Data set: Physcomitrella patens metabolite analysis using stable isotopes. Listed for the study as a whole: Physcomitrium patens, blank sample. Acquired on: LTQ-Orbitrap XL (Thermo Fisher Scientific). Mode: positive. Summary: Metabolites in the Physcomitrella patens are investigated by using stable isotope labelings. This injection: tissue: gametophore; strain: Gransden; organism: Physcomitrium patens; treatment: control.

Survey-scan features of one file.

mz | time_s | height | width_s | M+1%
1197.100 | 1399 | 1.3e5 | 7 | -
1114.262 | 1401 | 8.8e5 | 9 | -
397.149 | 1401 | 6.3e5 | 9 | 19
1201.496 | 1401 | 4.2e5 | 7 | 19
1201.697 | 1401 | 3.6e5 | 7 | 12
1201.296 | 1401 | 3.5e5 | 7 | 35
865.334 | 1401 | 3.3e5 | 7 | 40
143.118 | 1401 | 3.2e5 | 9 | -
1193.499 | 1401 | 2.9e5 | 7 | 37
123.896 | 1401 | 2.9e5 | 9 | -
611.271 | 1401 | 2.7e5 | 9 | 42
123.874 | 1401 | 2.7e5 | 9 | 18
1201.096 | 1401 | 2.7e5 | 9 | 54
1201.897 | 1401 | 2.7e5 | 7 | -
1193.901 | 1401 | 2.6e5 | 9 | -
123.852 | 1401 | 2.5e5 | 9 | -
379.139 | 1401 | 2.4e5 | 11 | 19
123.918 | 1401 | 2.1e5 | 9 | 25
1392.827 | 1401 | 1.6e5 | 9 | 221
123.941 | 1401 | 1.5e5 | 10 | -
653.246 | 1403 | 5.2e5 | 11 | 34
1393.078 | 1403 | 2.9e5 | 12 | 119
127.112 | 1403 | 2.0e5 | 9 | -
387.165 | 1403 | 1.5e5 | 35 | -
123.829 | 1403 | 1.4e5 | 11 | -
1199.300 | 1403 | 1.3e5 | 11 | -
1104.056 | 1405 | 2.8e5 | 8 | -
1103.654 | 1405 | 1.8e5 | 8 | 67
1100.656 | 1406 | 8.3e5 | 11 | 16
635.245 | 1406 | 6.2e5 | 10 | 39
617.261 | 1406 | 6.0e5 | 8 | 34
455.191 | 1406 | 5.5e5 | 11 | 25
1100.256 | 1406 | 5.1e5 | 11 | 76
492.317 | 1406 | 4.0e5 | 8 | 30
1067.435 | 1406 | 3.0e5 | 10 | 63
1103.855 | 1406 | 2.6e5 | 11 | -
635.235 | 1406 | 2.6e5 | 6 | 35
635.344 | 1406 | 2.3e5 | 8 | -
635.197 | 1406 | 2.2e5 | 8 | -
635.225 | 1406 | 2.1e5 | 10 | -
1104.255 | 1406 | 2.0e5 | 6 | -
635.308 | 1406 | 1.9e5 | 11 | -
1027.440 | 1406 | 1.6e5 | 5 | 44
464.205 | 1406 | 1.5e5 | 6 | -
1193.540 | 1406 | 1.5e5 | 8 | 37
1104.456 | 1406 | 1.5e5 | 8 | -
1029.457 | 1406 | 1.3e5 | 10 | 67
1100.857 | 1408 | 6.8e5 | 10 | 11
1100.456 | 1408 | 6.1e5 | 11 | 54
1109.483 | 1408 | 5.8e5 | 8 | 61
1269.537 | 1408 | 5.5e5 | 8 | 77
1101.057 | 1408 | 5.5e5 | 11 | -
1107.467 | 1408 | 5.2e5 | 6 | 62
158.818 | 1408 | 2.8e5 | 10 | -
636.296 | 1408 | 2.0e5 | 10 | -
191.143 | 1408 | 2.0e5 | 10 | -
1057.451 | 1408 | 1.5e5 | 13 | 61
209.154 | 1408 | 1.3e5 | 10 | -
1043.472 | 1409 | 6.0e5 | 8 | 49
722.304 | 1409 | 4.7e5 | 9 | 39
325.103 | 1409 | 2.9e5 | 9 | -
959.364 | 1409 | 1.6e5 | 6 | -
471.186 | 1409 | 1.4e5 | 11 | -
402.203 | 1409 | 1.3e5 | 8 | 47
623.271 | 1411 | 6.9e5 | 8 | 31
1285.531 | 1411 | 1.5e5 | 9 | 83
643.269 | 1411 | 1.5e5 | 6 | -
418.143 | 1411 | 1.4e5 | 8 | -
399.350 | 1413 | 7.1e5 | 8 | 25
426.369 | 1413 | 4.8e5 | 8 | 26
441.197 | 1413 | 4.2e5 | 8 | 25
423.186 | 1413 | 2.2e5 | 35 | 19
326.137 | 1413 | 2.1e5 | 8 | -
577.266 | 1413 | 1.4e5 | 12 | -
775.367 | 1413 | 1.4e5 | 8 | 38
1059.467 | 1413 | 1.3e5 | 6 | -
405.176 | 1414 | 7.2e5 | 27 | 15
440.213 | 1414 | 4.6e5 | 23 | 17
727.265 | 1414 | 3.1e5 | 12 | 42
182.199 | 1414 | 2.1e5 | 8 | -
182.183 | 1414 | 1.9e5 | 8 | -
379.190 | 1414 | 1.8e5 | 8 | -
182.197 | 1414 | 1.5e5 | 9 | -
182.186 | 1416 | 1.7e5 | 5 | -
353.316 | 1416 | 1.5e5 | 11 | -
466.192 | 1417 | 6.2e5 | 8 | 21
431.155 | 1417 | 4.8e5 | 22 | 22
235.180 | 1417 | 4.7e5 | 61 | -
319.139 | 1417 | 4.1e5 | 8 | -
449.166 | 1417 | 3.7e5 | 8 | 17
486.211 | 1417 | 2.2e5 | 8 | 63
971.414 | 1417 | 1.8e5 | 10 | 54
201.112 | 1417 | 1.7e5 | 8 | -
740.296 | 1417 | 1.7e5 | 20 | 44
301.128 | 1417 | 1.6e5 | 10 | -
413.144 | 1417 | 1.4e5 | 8 | -
673.291 | 1417 | 1.4e5 | 6 | -
475.217 | 1419 | 7.4e5 | 10 | 22
535.275 | 1419 | 6.3e5 | 10 | 28
553.286 | 1419 | 4.8e5 | 10 | 26
